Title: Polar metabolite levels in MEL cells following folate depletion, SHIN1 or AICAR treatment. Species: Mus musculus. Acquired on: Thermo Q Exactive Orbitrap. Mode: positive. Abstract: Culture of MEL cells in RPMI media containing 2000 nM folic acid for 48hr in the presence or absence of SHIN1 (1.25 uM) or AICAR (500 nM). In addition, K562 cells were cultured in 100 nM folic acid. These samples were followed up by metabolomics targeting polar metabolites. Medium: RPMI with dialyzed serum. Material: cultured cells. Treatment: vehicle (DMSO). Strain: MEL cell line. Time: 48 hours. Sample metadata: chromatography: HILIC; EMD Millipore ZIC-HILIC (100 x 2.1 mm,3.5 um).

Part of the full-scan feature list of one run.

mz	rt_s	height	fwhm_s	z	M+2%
525.137	212	5.2e5	10	-	-
204.051	212	4.0e5	11	-	-
579.202	212	3.9e5	9	-	-
109.076	212	3.5e5	16	-	-
244.101	212	3.5e5	14	-	-
364.116	212	3.4e5	13	-	-
422.166	212	3.4e5	7	-	-
438.177	212	3.2e5	13	-	-
317.098	212	3.2e5	19	-	-
379.140	212	3.1e5	11	-	-
256.082	212	3.0e5	9	-	-
361.057	212	3.0e5	9	-	-
220.093	212	2.6e5	7	-	-
378.120	212	2.4e5	7	-	-
326.280	212	2.2e5	10	-	-
380.136	212	1.1e6	9	1	-
512.160	212	3.6e5	10	-	-
120.068	214	7.0e5	16	-	-
380.119	214	3.4e5	21	-	-
403.066	214	3.1e5	11	-	-
253.067	214	3.1e5	4	-	-
377.163	214	2.7e5	12	-	-
380.100	214	2.6e5	13	-	-
421.109	214	2.6e5	10	-	-
323.081	214	2.4e5	17	-	-
144.029	214	2.3e5	14	-	-
272.076	214	2.2e5	4	-	-
248.238	214	2.2e5	6	-	-
421.163	215	1.6e6	9	-	-
186.090	215	1.4e6	16	-	-
355.124	215	8.4e5	10	-	-
455.195	215	7.1e5	10	1	-
315.130	215	6.6e5	13	-	-
371.126	215	5.6e5	10	1	-
447.105	215	3.9e5	14	-	-
366.118	215	3.1e5	12	-	-
454.198	215	3.0e5	4	-	-
272.107	215	2.3e5	7	-	-
462.141	215	2.3e5	4	-	-
420.166	215	4.0e5	7	-	-
